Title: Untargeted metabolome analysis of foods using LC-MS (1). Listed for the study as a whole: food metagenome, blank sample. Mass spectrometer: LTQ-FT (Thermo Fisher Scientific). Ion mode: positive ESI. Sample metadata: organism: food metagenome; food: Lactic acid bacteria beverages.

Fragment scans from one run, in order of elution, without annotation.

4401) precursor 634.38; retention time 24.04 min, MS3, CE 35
strong (>30%): 244.2872 391.3005
medium (5-30%): 226.1517 227.1752 292.4014 343.2772 501.5126 606.5564
weak (<5%): 324.6761 488.3947

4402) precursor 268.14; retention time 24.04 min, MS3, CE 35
strong (>30%): 212.1120
medium (5-30%): 252.2006

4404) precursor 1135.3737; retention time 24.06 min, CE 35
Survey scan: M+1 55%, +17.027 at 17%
strong (>30%): 433.0384 691.2097 907.5275 1116.5244
medium (5-30%): 1132.4050

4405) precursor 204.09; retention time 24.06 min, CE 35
strong (>30%): 113.9918 125.9085 143.8822 167.9470 185.9937
medium (5-30%): 95.9060 126.9518 138.0762 145.0423 149.9120 155.9580
weak (<5%): 96.9250 186.9993

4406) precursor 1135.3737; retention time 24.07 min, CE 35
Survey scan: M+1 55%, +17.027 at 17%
strong (>30%): 1121.7783

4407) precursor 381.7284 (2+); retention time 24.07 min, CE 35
strong (>30%): 373.4586
medium (5-30%): 244.2019 363.2905 364.2688 501.4783 634.4177
weak (<5%): 195.1767 519.4827 635.3839

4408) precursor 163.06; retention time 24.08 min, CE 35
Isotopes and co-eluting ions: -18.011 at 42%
strong (>30%): 116.8844 144.9212
medium (5-30%): 84.9315 114.9289 126.9714 134.9768
weak (<5%): 96.9211 106.8666

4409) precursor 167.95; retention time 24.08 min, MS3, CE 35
strong (>30%): 109.9857 126.0676 149.9320
medium (5-30%): 98.1386 108.1277 127.0136 138.0479 140.1932

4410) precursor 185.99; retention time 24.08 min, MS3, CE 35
strong (>30%): 125.9371 156.0998 168.0629
medium (5-30%): 127.1464 137.9424 149.6968
weak (<5%): 59.8159 84.7984 144.1013

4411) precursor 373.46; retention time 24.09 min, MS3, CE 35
strong (>30%): 244.1697 314.9564 316.3959 350.9327 356.1383 364.7030 365.3257
medium (5-30%): 130.0179 146.9686 245.1337 247.3243 275.1972 301.0558 323.4018 343.4707 350.1397

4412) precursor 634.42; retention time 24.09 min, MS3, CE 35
strong (>30%): 244.1305
medium (5-30%): 292.2988 326.2248 338.0803 343.2291 373.2136 374.1842 391.2781 506.7844 617.1391

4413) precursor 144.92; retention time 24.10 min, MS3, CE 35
strong (>30%): 126.9484
medium (5-30%): 69.0470 70.8535 84.9551 98.7371 102.9725 108.9168 139.9576
weak (<5%): 100.7816 114.9482

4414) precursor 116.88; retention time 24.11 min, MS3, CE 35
strong (>30%): 68.9401 98.8482
medium (5-30%): 70.7649 73.1013 80.9616

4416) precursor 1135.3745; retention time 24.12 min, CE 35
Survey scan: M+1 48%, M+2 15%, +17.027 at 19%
strong (>30%): 519.1820

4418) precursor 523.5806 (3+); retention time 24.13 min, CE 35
strong (>30%): 463.7652 511.6790 652.0084 658.0249 685.8608 694.9893 704.0098
medium (5-30%): 441.8574 451.7117 457.7054 468.8324 469.5400 489.3260 509.8172 513.9632 595.7851 609.0731 613.9695 614.9873 642.8290 658.8017 676.8979

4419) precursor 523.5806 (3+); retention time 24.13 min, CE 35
strong (>30%): 463.6884 511.7742 686.1069 695.1356 703.8857 704.5972
medium (5-30%): 457.7685 469.5945 505.5590 512.7158 514.0087 609.2629 613.9046 623.0281 643.5073 646.5768 652.4139 658.2130 661.8239 676.9495 677.6277 686.9923

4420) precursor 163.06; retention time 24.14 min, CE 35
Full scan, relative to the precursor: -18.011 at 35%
strong (>30%): 117.0010 144.9529
medium (5-30%): 96.9586 114.9287 126.8331

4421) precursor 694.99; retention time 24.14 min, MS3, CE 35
strong (>30%): 667.8733 676.9514
medium (5-30%): 316.9490 428.8374 554.0071 568.9488 571.7585 577.9690 580.9648 586.9130 596.1500 613.8831 653.1791 659.1498 662.2221
weak (<5%): 533.0137 538.7072

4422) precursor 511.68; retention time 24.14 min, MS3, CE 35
strong (>30%): 381.7883 457.8432 495.7797 500.0225
medium (5-30%): 188.5449 303.8713 359.6006 445.5314

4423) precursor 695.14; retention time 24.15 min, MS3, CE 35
strong (>30%): 530.4623 532.8532 541.9789 554.6127 569.1057 586.9032 611.0977 652.8098 659.1943 662.5223 667.7321 676.8820 677.5563 686.2179
medium (5-30%): 546.3806 553.9338 563.2375 570.1343 572.0353 578.2729 587.5792 596.5502

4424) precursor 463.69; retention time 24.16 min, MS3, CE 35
strong (>30%): 381.7326 382.4643 391.5348 398.0392 403.5271 451.6898
medium (5-30%): 247.1293 355.1552 366.2058 383.2699 405.2524 409.6604 437.1404 445.7296

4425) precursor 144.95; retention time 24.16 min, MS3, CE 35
strong (>30%): 126.9172
medium (5-30%): 70.6536 81.0449 84.8542 98.9924 100.8930 108.8695 114.9372

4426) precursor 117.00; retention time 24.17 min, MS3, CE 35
strong (>30%): 68.9400 98.9543
medium (5-30%): 56.7881 70.9911

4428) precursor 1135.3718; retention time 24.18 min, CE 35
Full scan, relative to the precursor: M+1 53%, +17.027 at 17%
strong (>30%): 901.4567 913.3625
medium (5-30%): 496.4522

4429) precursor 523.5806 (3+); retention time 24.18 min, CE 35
strong (>30%): 463.7951 511.9371 652.1216 658.0267 694.8934 695.5299 704.1707
medium (5-30%): 441.9593 457.6602 468.9260 477.9756 489.1934 493.9600 505.2290 506.0045 509.8403 514.1505 514.8201 659.0280 677.1424 686.0070 686.6650

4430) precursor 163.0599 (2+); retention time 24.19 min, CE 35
strong (>30%): 116.8972 144.9231
medium (5-30%): 84.8902 96.9016 103.0202 106.9050 114.8284 126.8755 134.9107
weak (<5%): 142.1276

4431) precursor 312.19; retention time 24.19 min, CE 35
strong (>30%): 197.0113
medium (5-30%): 169.0442 213.0941

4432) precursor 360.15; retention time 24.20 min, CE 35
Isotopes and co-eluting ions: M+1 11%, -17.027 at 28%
strong (>30%): 324.2147 324.9702 342.2752 342.9450
medium (5-30%): 148.1039 198.1229 213.1962 276.8203 288.9514 292.7473 300.0250 306.0701 306.8029 332.1771
weak (<5%): 313.6691 351.7959

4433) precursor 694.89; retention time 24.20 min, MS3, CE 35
strong (>30%): 554.0264 668.0117 676.9111
medium (5-30%): 520.9094 532.9950 538.8309 569.0245 572.1091 577.9267 586.9484 595.9868 604.9415 644.2646 652.9744 661.8691 677.5126 686.0023
weak (<5%): 254.6168 545.4811 654.7438 658.9956

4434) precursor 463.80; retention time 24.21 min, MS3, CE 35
strong (>30%): 403.6831
medium (5-30%): 177.9782

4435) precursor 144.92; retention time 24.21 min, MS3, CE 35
strong (>30%): 70.8791 84.9866 98.7063 126.8615
medium (5-30%): 87.0335 115.0219

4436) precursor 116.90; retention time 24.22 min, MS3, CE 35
strong (>30%): 68.9785 98.9883
medium (5-30%): 70.7136 80.7700

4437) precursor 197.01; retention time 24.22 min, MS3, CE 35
strong (>30%): 169.0804
medium (5-30%): 125.7302
weak (<5%): 69.9141 91.1505

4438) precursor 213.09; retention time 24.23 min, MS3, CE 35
strong (>30%): 115.9608

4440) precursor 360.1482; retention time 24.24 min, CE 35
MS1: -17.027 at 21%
strong (>30%): 324.2557 324.9144 342.1417 342.9194
medium (5-30%): 180.0993 213.1529 269.2318 288.7773 306.8304 339.4073
weak (<5%): 198.0034 249.2888 258.1360 277.0259 311.9472 328.2961 332.0940

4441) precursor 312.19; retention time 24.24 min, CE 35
strong (>30%): 197.0029
medium (5-30%): 169.1120 213.1604
weak (<5%): 293.9860

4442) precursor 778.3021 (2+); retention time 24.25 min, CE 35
strong (>30%): 670.4634 688.4307 697.3634 760.4144
medium (5-30%): 612.3682 616.5843 621.4808 639.5407 644.2177 655.4385 664.3850 679.5513 705.3692 720.4795 721.6694 729.4485 801.9673 826.5386 828.1406 1024.7543 1165.5992 1409.3477

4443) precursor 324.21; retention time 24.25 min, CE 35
strong (>30%): 268.1413

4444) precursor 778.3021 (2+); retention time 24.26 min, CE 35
strong (>30%): 670.4877 688.5521 697.5270
medium (5-30%): 514.6038 607.0261 624.8792 648.8011 662.2822 680.0239 698.3945 720.9551 728.3762 729.8085 925.3288 1024.4279 1194.5109 1211.4792 1247.6836 1410.6554 1473.5270
weak (<5%): 566.4660 1263.3530

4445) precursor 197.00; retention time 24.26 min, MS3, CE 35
strong (>30%): 168.9676
medium (5-30%): 125.9771

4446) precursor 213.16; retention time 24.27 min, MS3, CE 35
strong (>30%): 69.7850 115.8759

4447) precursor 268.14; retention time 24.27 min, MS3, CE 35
strong (>30%): 212.0537
medium (5-30%): 252.2452

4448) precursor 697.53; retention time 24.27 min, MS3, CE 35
strong (>30%): 239.4973 543.3000 606.5484 621.9207 639.7809 646.3425 655.6349 661.3344 670.4716
medium (5-30%): 409.3398 443.8956 512.4016 566.8049 595.2388 679.9545

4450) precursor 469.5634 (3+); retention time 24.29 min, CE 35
strong (>30%): 409.7266 457.7265 604.9257 613.9269 623.1019
medium (5-30%): 403.8004 415.7052 452.0558 460.2159 562.9171 571.8514 581.0832 587.0148 595.8898 596.5236 614.5381 734.4968
weak (<5%): 445.9342 447.6277 452.7055 545.0151 568.9667

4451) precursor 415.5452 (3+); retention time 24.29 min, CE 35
strong (>30%): 355.7025 403.7377 514.8735 523.9457 532.8998 542.0832
medium (5-30%): 349.5339 361.6736 384.7101 397.4060 499.7928 515.5641 533.5123
weak (<5%): 325.2835 491.0295 500.4145

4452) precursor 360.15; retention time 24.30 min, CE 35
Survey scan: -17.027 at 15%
strong (>30%): 324.3073 325.0371 342.1495 342.9735
medium (5-30%): 185.0278 213.1085 248.0087 288.9174 327.8273 333.3084 348.2990 350.8135 351.8192
weak (<5%): 198.1966 329.2906

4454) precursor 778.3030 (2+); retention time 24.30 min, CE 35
strong (>30%): 670.3679 688.4279 697.5053
medium (5-30%): 514.1306 607.7145 612.9119 616.5008 621.3122 630.6999 639.4390 646.7875 655.2397 664.3829 671.3771 698.1780 705.5571 710.4819 720.5464 729.3966 760.8688 1153.4142 1391.4951

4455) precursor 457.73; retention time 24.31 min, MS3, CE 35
strong (>30%): 370.0856 375.8203 379.7500 381.6994 385.9712 397.7504 403.6539 417.7523 445.6128
medium (5-30%): 248.1864 374.5687 401.7488 435.8208
weak (<5%): 409.1600

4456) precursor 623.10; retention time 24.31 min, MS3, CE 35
strong (>30%): 572.2831 586.8558 605.0494
medium (5-30%): 359.1278 499.7128 541.9142 553.9559 563.0317 580.9469 587.7202 596.0461 613.9645
weak (<5%): 568.7400

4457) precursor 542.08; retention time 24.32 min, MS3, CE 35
strong (>30%): 514.9588 523.9744 532.8846
medium (5-30%): 460.8146 500.0151 515.6182 533.5391

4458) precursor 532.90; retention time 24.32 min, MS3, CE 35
strong (>30%): 515.0156
medium (5-30%): 449.0246 499.8683 500.5449 505.9636 523.8260

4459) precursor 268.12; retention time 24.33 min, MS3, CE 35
strong (>30%): 212.1362
medium (5-30%): 252.2410

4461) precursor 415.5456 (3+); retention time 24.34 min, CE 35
strong (>30%): 355.6671 403.7655 514.9123 523.9466 533.0554 541.9522
medium (5-30%): 361.6988 499.8783 515.5858 542.5637
weak (<5%): 144.8030 333.7679 369.6063 392.0607

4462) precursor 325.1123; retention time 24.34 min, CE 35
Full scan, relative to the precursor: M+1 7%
strong (>30%): 268.1564 269.1304 289.0364 307.0807
medium (5-30%): 145.0560 162.9880 212.1106 247.0018 258.8230 270.9965
weak (<5%): 126.9799 253.0542

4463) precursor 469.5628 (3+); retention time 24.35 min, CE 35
strong (>30%): 409.6791 457.6737 604.8337 613.8850 623.0231
medium (5-30%): 397.6344 403.7595 415.7155 451.6491 460.0943 581.1046 586.9221 596.0628 605.4352 614.5639
weak (<5%): 452.5146 458.7654 578.4367

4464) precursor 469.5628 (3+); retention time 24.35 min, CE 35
strong (>30%): 409.7766 415.8037 457.7804 605.0774 614.1021 623.1163
medium (5-30%): 397.9398 403.9259 451.6749 452.4569 458.5367 460.7141 572.1536 580.9966 596.0742 605.9756
weak (<5%): 381.6047 387.7923 391.4046 542.0112 563.0739

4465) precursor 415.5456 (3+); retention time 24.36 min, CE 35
strong (>30%): 355.7645 524.0169 532.8837 542.0630
medium (5-30%): 361.8116 403.8257 500.1064 515.0563 533.5229
weak (<5%): 333.6823 524.9844

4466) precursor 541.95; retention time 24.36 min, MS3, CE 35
strong (>30%): 515.1116 524.0410 532.9789
medium (5-30%): 499.9831
weak (<5%): 460.9718 491.5058 506.0867

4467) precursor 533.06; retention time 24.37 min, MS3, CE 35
strong (>30%): 500.0007 515.0791 523.9504
medium (5-30%): 448.9189 506.7506
weak (<5%): 433.8347 461.1667 505.8345

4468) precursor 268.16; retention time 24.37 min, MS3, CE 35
strong (>30%): 212.0627
medium (5-30%): 252.1708

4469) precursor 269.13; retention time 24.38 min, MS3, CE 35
strong (>30%): 212.1986 213.1329
medium (5-30%): 252.8817

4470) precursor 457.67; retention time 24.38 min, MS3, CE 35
strong (>30%): 353.7483 385.7349 397.7489 403.6386 404.4631 435.7636 445.8496
medium (5-30%): 391.7277 392.3974 407.9176 415.8775
weak (<5%): 144.9715

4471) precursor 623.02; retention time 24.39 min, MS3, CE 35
strong (>30%): 571.9376 586.9821 595.9103 605.0027 614.0356
medium (5-30%): 500.0074 545.0244 553.8005 569.0350 580.9866 587.5886 596.5464
weak (<5%): 515.0578 577.9604
